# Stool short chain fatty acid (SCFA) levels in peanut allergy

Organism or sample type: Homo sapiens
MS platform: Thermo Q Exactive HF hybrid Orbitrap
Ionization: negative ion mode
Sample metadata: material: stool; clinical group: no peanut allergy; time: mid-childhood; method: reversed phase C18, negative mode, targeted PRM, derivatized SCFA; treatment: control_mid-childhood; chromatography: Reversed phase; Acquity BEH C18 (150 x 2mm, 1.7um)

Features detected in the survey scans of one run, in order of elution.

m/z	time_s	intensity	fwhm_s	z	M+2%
405.877	248	2.4e4	26	-	-
418.847	248	1.8e4	14	-	-
161.893	248	1.2e4	9	-	-
374.847	248	1.1e4	3	-	-
403.879	248	2.1e4	16	-	-
287.906	248	1.9e4	45	-	-
363.870	248	1.3e4	60	-	-
367.816	248	9.8e3	3	-	-
286.909	248	2.6e4	45	-	-
343.868	248	2.2e4	64	-	-
318.876	248	2.1e4	10	-	-
267.887	248	1.4e4	36	-	-
169.086	248	8.9e3	5	-	-
235.862	249	2.7e4	8	-	-
255.822	249	2.5e4	18	-	-
235.963	249	2.1e4	32	-	-
365.890	249	1.8e4	9	-	-
489.831	249	1.4e4	23	-	-
327.898	249	1.3e4	16	-	-
323.901	249	1.3e4	18	-	-
355.894	249	1.0e4	23	-	-
354.896	249	8.4e3	2	-	-
169.833	249	7.9e3	3	-	-
407.900	249	7.0e3	3	-	-
411.894	249	2.3e4	22	-	-
342.825	249	2.2e4	18	-	-
229.874	249	2.0e4	40	-	-
192.971	249	9.8e3	25	-	-
200.998	249	9.0e3	2	-	-
158.015	249	6.6e3	2	-	-
218.970	249	1.2e4	21	-	-
173.081	249	9.5e3	4	-	-
267.909	249	9.1e3	12	-	-
281.855	249	8.7e3	7	-	-
486.834	249	8.6e3	6	-	-
254.942	249	8.4e3	2	-	-
359.853	250	1.1e4	21	-	-
228.994	250	1.0e4	4	-	-
155.071	250	8.6e3	1	-	-
192.890	250	7.9e3	2	-	-
345.902	250	3.2e4	91	-	-
282.950	250	2.0e4	66	-	-
399.921	250	2.0e4	25	-	-
291.866	250	1.8e4	13	-	-
336.891	250	7.4e3	4	-	-
266.910	250	7.8e3	3	-	-
387.877	250	6.9e3	2	-	-
237.925	250	1.4e4	43	-	-
177.844	250	7.2e3	2	-	-
350.925	251	1.1e4	8	-	-
297.925	251	8.7e3	4	-	-
174.002	251	8.5e3	1	-	-
264.873	251	8.1e3	4	-	-
283.914	251	3.2e4	50	-	-
207.984	251	1.6e4	8	-	-
181.016	251	1.2e4	8	-	-
189.053	251	7.4e3	3	-	-
235.991	251	2.5e4	8	-	-
353.856	251	9.8e3	5	-	-
283.930	252	1.3e4	44	-	-
283.947	252	1.2e4	48	-	-
489.872	252	8.8e3	12	-	-
231.871	252	7.4e3	5	-	-
354.859	252	7.2e3	3	-	-
388.892	252	1.9e4	30	-	-
166.926	252	1.1e4	4	-	-
187.097	252	1.0e4	30	-	-
158.892	252	9.6e3	17	-	-
166.943	252	8.0e3	4	-	-
332.933	252	6.9e3	4	-	-
190.975	252	6.8e3	3	-	-
413.890	252	1.4e4	17	-	-
169.833	252	8.7e3	3	-	-
210.930	252	8.5e3	5	-	-
272.955	252	6.7e3	2	-	-
427.859	253	3.3e4	67	-	-
202.961	253	9.7e3	21	-	-
163.039	253	9.7e3	10	-	-
326.880	253	8.4e3	3	-	-
443.866	253	3.3e4	105	-	-
174.997	253	2.3e4	9	-	-
320.904	253	1.7e4	69	-	-
196.947	253	1.2e4	18	-	-
377.858	253	1.2e4	25	-	-
312.859	253	7.1e3	3	-	-
303.950	253	1.6e4	24	-	-
167.836	253	1.5e4	12	-	-
370.090	253	1.1e4	11	-	-
355.856	253	1.1e4	18	-	-
271.902	253	8.4e3	5	-	-
190.949	253	8.1e3	5	-	-
407.873	254	1.4e4	57	-	-
191.107	254	1.3e4	23	-	-
345.865	254	8.9e3	15	-	-
288.937	254	8.8e3	6	-	-
229.953	254	7.3e3	2	-	-
189.017	254	6.9e3	2	-	-
181.937	254	1.4e4	54	-	-
232.998	254	1.2e4	16	-	-
259.920	254	1.1e4	9	-	-
222.962	254	7.4e3	5	-	-
369.861	254	2.2e4	29	-	-
411.856	254	9.8e3	54	-	-
180.812	254	9.6e3	4	-	-
228.994	254	8.7e3	2	-	-
242.876	254	6.6e3	3	-	-
164.999	254	6.3e3	4	-	-
316.907	255	1.3e4	53	-	-
164.035	255	8.0e3	5	-	-
219.931	255	2.3e4	43	-	-
230.766	255	1.6e4	23	-	-
234.762	255	1.2e4	12	-	-
287.913	255	9.2e3	51	-	-
237.898	255	8.9e3	5	-	-
219.845	255	8.3e3	5	-	-
154.928	255	8.1e3	10	-	-
222.906	255	7.6e3	2	-	-
201.895	255	7.5e3	6	-	-
226.898	255	7.1e3	2	-	-
223.918	255	6.7e3	4	-	-
447.045	255	8.8e3	2	-	-
179.981	255	8.2e3	3	-	-
228.964	255	5.8e3	3	-	-
309.871	256	3.2e4	56	-	-
320.137	256	1.4e4	5	-	-
415.867	256	1.3e4	15	-	-
282.880	256	9.0e3	49	-	-
337.895	256	6.6e3	2	-	-
323.939	256	8.4e3	4	-	-
369.844	256	7.0e3	5	-	-
354.859	256	6.5e3	5	-	-
154.946	256	5.4e3	3	-	-
180.912	256	9.2e3	23	-	-
319.889	256	8.9e3	4	-	-
199.097	256	8.3e3	12	-	-
389.892	256	8.0e3	9	-	-
344.980	256	5.9e3	2	-	-
194.933	256	8.7e3	6	-	-
453.822	256	7.3e3	2	-	-
235.862	257	2.4e4	7	-	-
232.945	257	2.1e4	85	-	-
353.857	257	1.0e4	3	-	-
215.927	257	7.6e3	5	-	-
255.919	257	6.6e3	2	-	-
244.940	257	6.4e3	3	-	-
223.902	257	1.8e4	40	-	-
155.071	257	1.0e4	9	-	-
158.015	257	9.0e3	42	-	-
423.850	257	8.8e3	2	-	-
169.086	257	8.7e3	12	-	-
436.878	257	7.1e3	2	-	-
266.910	257	6.4e3	3	-	-
288.902	257	7.7e3	22	-	-
154.918	258	2.3e4	93	-	-
366.888	258	1.3e4	37	-	-
151.039	258	1.0e4	39	-	-
360.975	258	8.8e3	12	-	-
392.781	258	6.9e3	5	-	-
175.941	258	6.6e3	7	-	-
181.897	258	6.4e3	2	-	-
181.927	258	8.7e3	4	-	-
281.855	258	6.7e3	5	-	-
321.904	258	1.2e4	83	-	-
272.955	258	9.3e3	8	-	-
264.873	258	8.0e3	9	-	-
349.902	258	7.1e3	2	-	-
171.941	258	7.0e3	2	-	-
332.897	258	6.5e3	2	-	-
354.836	258	6.3e3	2	-	-
339.912	258	1.4e4	2	-	-
353.857	258	1.1e4	4	-	-
228.994	258	9.2e3	17	-	-
329.839	258	7.6e3	4	-	-
287.919	258	7.0e3	2	-	-
274.859	259	8.7e3	2	-	-
210.930	259	6.3e3	3	-	-
168.906	259	1.0e4	10	-	-
277.937	259	9.2e3	47	-	-
332.923	259	8.7e3	9	-	-
207.879	259	8.3e3	1	-	-
184.897	259	7.4e3	2	-	-
302.900	259	2.4e4	238	-	-
279.955	259	2.2e4	63	-	-
369.906	259	2.2e4	66	-	-
207.984	259	1.4e4	9	-	-
194.988	259	1.2e4	37	-	-
243.011	259	6.6e3	4	-	-
199.899	260	2.8e4	7	-	-
406.258	260	1.4e4	3	-	-
417.926	260	1.2e4	18	-	-
181.016	260	1.2e4	6	-	-
278.972	260	6.7e3	3	-	-
174.997	260	2.4e4	6	-	-
235.991	260	2.4e4	6	-	-
363.889	260	1.0e4	40	-	-
239.015	260	9.2e3	13	-	-
156.915	260	8.9e3	8	-	-
297.920	260	7.6e3	3	-	-
162.933	260	7.0e3	3	-	-
250.916	260	7.0e3	6	-	-
209.929	260	6.7e3	9	-	-
190.975	260	6.3e3	2	-	-
197.890	260	5.8e3	2	-	-
337.895	260	5.4e3	2	-	-
166.013	260	1.1e4	12	-	-
324.909	260	1.0e4	5	-	-
180.812	260	8.4e3	3	-	-
215.905	260	7.7e3	12	-	-
169.011	260	6.8e3	5	-	-
344.980	260	6.7e3	3	-	-
259.920	260	1.1e4	6	-	-
266.910	260	7.2e3	1	-	-
219.845	260	6.5e3	2	-	-
486.834	260	5.3e3	4	-	-
339.912	261	1.4e4	8	-	-
281.090	261	1.4e4	4	-	-
323.939	261	8.0e3	5	-	-
309.895	261	7.9e3	3	-	-
170.833	261	7.7e3	7	-	-
222.962	261	7.2e3	5	-	-
294.915	261	5.1e3	2	-	-
312.936	261	7.9e3	10	-	-
199.939	261	1.3e4	17	-	-
483.855	261	7.0e3	2	-	-
256.937	261	6.4e3	6	-	-
316.897	261	6.4e3	3	-	-
179.035	261	6.7e3	3	-	-
433.838	261	6.1e3	2	-	-
435.895	261	6.0e3	3	-	-
166.943	262	9.0e3	12	-	-
226.898	262	7.8e3	8	-	-
162.933	262	6.3e3	1	-	-
300.933	262	5.8e3	4	-	-
164.999	262	5.6e3	4	-	-
276.923	262	9.7e3	5	-	-
267.909	262	8.6e3	5	-	-
261.915	262	7.6e3	6	-	-
423.850	262	6.4e3	2	-	-
271.902	262	8.3e3	7	-	-
244.940	262	8.2e3	6	-	-
402.900	262	7.9e3	11	-	-
166.014	262	7.8e3	6	-	-
236.912	262	7.7e3	8	-	-
190.949	262	6.4e3	3	-	-
189.889	262	5.9e3	2	-	-
154.946	262	5.5e3	5	-	-
272.079	263	1.7e4	4	-	-
383.852	263	8.9e3	14	-	-
301.935	263	2.2e4	50	-	-
354.897	263	8.6e3	15	-	-
353.857	263	8.6e3	4	-	-
159.859	263	7.0e3	3	-	-
489.872	263	5.9e3	4	-	-
167.836	263	5.7e3	3	-	-
161.925	263	6.6e3	5	-	-
216.967	264	1.5e4	46	-	-
318.085	264	8.2e3	3	-	-
332.933	264	7.6e3	7	-	-
190.975	264	5.2e3	2	-	-
278.971	264	6.2e3	2	-	-
439.815	264	6.0e3	4	-	-
401.883	264	8.8e3	6	-	-
207.976	264	8.5e3	10	-	-
169.011	264	6.2e3	5	-	-
240.903	265	7.5e3	2	-	-
254.942	265	7.5e3	7	-	-
222.906	265	7.0e3	2	-	-
287.919	265	9.4e3	2	-	-
324.909	265	8.1e3	58	-	-
189.017	265	7.6e3	21	-	-
401.926	265	6.0e3	2	-	-
236.104	265	5.9e3	5	-	-
197.890	265	7.4e3	2	-	-
286.970	265	2.5e4	60	-	-
180.929	265	1.2e4	15	-	-
272.955	265	1.2e4	27	-	-
483.855	265	6.5e3	3	-	-
189.889	265	6.2e3	2	-	-
171.027	266	3.3e4	167	-	-
174.914	266	2.5e4	12	-	-
235.862	266	2.3e4	8	-	-
301.031	266	1.1e4	34	-	-
199.002	266	8.4e3	11	-	-
185.118	266	7.0e3	3	-	-
170.833	266	6.6e3	3	-	-
155.873	266	6.6e3	6	-	-
167.836	266	5.4e3	2	-	-
305.918	266	2.0e4	85	-	-
259.920	266	1.1e4	20	-	-
281.855	266	8.0e3	8	-	-
351.151	266	7.6e3	2	-	-
189.957	266	6.7e3	3	-	-
301.878	266	6.0e3	2	-	-
190.881	266	5.8e3	8	-	-
302.943	266	5.1e3	2	-	-
232.764	266	1.5e4	29	-	-
312.084	266	1.3e4	13	-	-
323.939	266	8.4e3	5	-	-
345.865	266	7.8e3	21	-	-
283.955	266	6.1e3	7	-	-
239.015	266	8.4e3	10	-	-
475.861	266	6.7e3	3	-	-
394.842	266	6.3e3	8	-	-
391.889	266	5.4e3	3	-	-
210.884	266	5.3e3	5	-	-
171.941	267	7.0e3	3	-	-
389.892	267	6.4e3	3	-	-
341.906	267	5.9e3	5	-	-
226.900	267	1.1e4	15	-	-
156.915	267	6.3e3	1	-	-
175.941	267	6.1e3	4	-	-
303.933	267	5.2e3	2	-	-
199.899	267	2.3e4	2	-	-
168.905	267	1.1e4	4	-	-
353.857	267	1.0e4	6	-	-
396.883	267	8.3e3	13	-	-
215.905	267	6.3e3	6	-	-
366.931	267	5.8e3	4	-	-
316.897	267	7.5e3	15	-	-
267.909	267	6.8e3	4	-	-
211.914	267	6.6e3	3	-	-
392.781	267	6.3e3	10	-	-
209.929	267	6.1e3	3	-	-
174.997	268	2.2e4	5	-	-
235.991	268	2.1e4	5	-	-
369.922	268	1.3e4	39	-	-
197.043	268	1.2e4	33	-	-
207.984	268	1.2e4	5	-	-
192.932	268	8.7e3	3	-	-
166.013	268	7.0e3	3	-	-
385.834	268	6.5e3	3	-	-
344.822	268	6.0e3	2	-	-
181.016	268	1.1e4	5	-	-
289.891	268	7.7e3	20	-	-
332.933	268	6.7e3	8	-	-
243.011	268	5.9e3	7	-	-
453.822	268	5.5e3	2	-	-
198.922	268	5.8e3	4	-	-
179.981	268	5.4e3	2	-	-
168.002	269	1.6e4	62	-	-
155.071	269	9.4e3	21	-	-
154.923	269	6.8e3	5	-	-
190.904	269	6.1e3	3	-	-
420.908	269	7.1e3	5	-	-
199.022	269	6.6e3	5	-	-
274.961	269	6.3e3	2	-	-
162.982	269	6.3e3	3	-	-
198.885	269	6.1e3	3	-	-
261.915	269	5.6e3	3	-	-
185.043	269	9.6e3	36	-	-
244.940	269	8.5e3	18	-	-
402.899	269	8.4e3	10	-	-
187.934	269	6.7e3	7	-	-
177.940	269	6.1e3	2	-	-
259.817	269	5.2e3	2	-	-
226.911	269	8.2e3	41	-	-
182.946	269	7.8e3	11	-	-
336.860	269	6.9e3	3	-	-
183.027	269	6.5e3	4	-	-
210.884	269	6.0e3	3	-	-
166.907	270	3.0e4	76	-	-
199.899	270	2.2e4	2	-	-
289.024	270	1.1e4	4	-	-
168.906	270	9.7e3	3	-	-
339.912	270	9.5e3	13	-	-
180.813	270	7.6e3	9	-	-
169.086	270	7.4e3	17	-	-
423.844	270	6.2e3	3	-	-
354.896	270	9.8e3	8	-	-
171.941	270	6.2e3	3	-	-
218.947	270	6.1e3	3	-	-
247.885	270	6.1e3	2	-	-
276.923	270	1.2e4	22	-	-
210.937	270	6.5e3	2	-	-
199.899	270	1.9e4	2	-	-
235.862	271	2.3e4	7	-	-
222.984	271	1.6e4	54	-	-
359.853	271	8.1e3	24	-	-
266.090	271	7.1e3	3	-	-
225.008	271	6.9e3	2	-	-
324.943	271	6.3e3	2	-	-
166.013	271	7.0e3	4	-	-
250.884	271	6.9e3	18	-	-
325.907	271	6.1e3	5	-	-
279.074	271	8.0e3	2	-	-
182.988	271	7.9e3	10	-	-
170.833	271	6.4e3	12	-	-
326.100	271	1.9e4	3	-	-
196.947	271	1.2e4	19	-	-
284.955	271	8.0e3	45	-	-
150.934	271	6.1e3	3	-	-
237.063	271	5.8e3	2	-	-
211.914	271	5.2e3	2	-	-
204.967	272	1.8e4	39	-	-
167.836	272	7.1e3	5	-	-
195.907	272	6.9e3	1	-	-
201.895	272	6.3e3	2	-	-
185.118	272	5.8e3	3	-	-
169.011	272	5.6e3	3	-	-
210.984	272	1.6e4	35	-	-
